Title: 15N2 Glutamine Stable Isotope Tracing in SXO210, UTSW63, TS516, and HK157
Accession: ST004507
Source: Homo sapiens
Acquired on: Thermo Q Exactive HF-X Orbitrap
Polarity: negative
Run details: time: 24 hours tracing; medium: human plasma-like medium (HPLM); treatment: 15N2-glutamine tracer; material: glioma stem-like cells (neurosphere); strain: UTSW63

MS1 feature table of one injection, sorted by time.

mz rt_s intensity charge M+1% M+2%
110.024 81 5.2e4 - - -
142.004 81 5.0e4 - - -
167.993 82 1.9e5 - - -
236.078 82 1.8e5 - - -
160.015 82 1.8e5 - - -
212.015 82 1.7e5 - - -
209.154 82 9.9e4 - - -
315.254 82 8.9e4 - - -
213.149 82 7.8e4 - - -
188.111 82 7.3e4 - - -
186.077 82 5.9e4 - - -
223.099 82 5.3e4 - - -
114.936 83 2.7e5 - - -
197.040 83 2.0e5 - - -
133.004 83 1.7e5 - - -
151.040 83 1.2e5 - - -
182.521 83 8.7e4 - - -
213.015 83 3.6e4 - - -
116.934 85 1.3e5 - - -
102.019 85 8.6e4 - - -
225.007 85 7.2e4 - - -
109.025 85 6.8e4 - - -
73.041 85 6.8e4 - - -
249.032 86 4.2e5 - - -
166.016 86 7.4e4 - - -
127.040 86 5.5e4 - - -
233.154 86 3.8e4 - - -
384.832 86 3.7e4 - - -
124.973 87 2.4e5 - - -
137.027 87 1.9e5 - - -
233.103 87 1.3e5 - - -
205.026 87 1.2e5 - - -
396.171 87 1.2e5 - - -
108.983 87 7.9e4 - - -
188.010 87 6.7e4 - - -
135.985 87 6.6e4 - - -
184.963 87 5.3e4 - - -
163.971 87 5.1e4 - - -
184.026 87 4.5e4 - - -
843.595 87 4.4e4 - - -
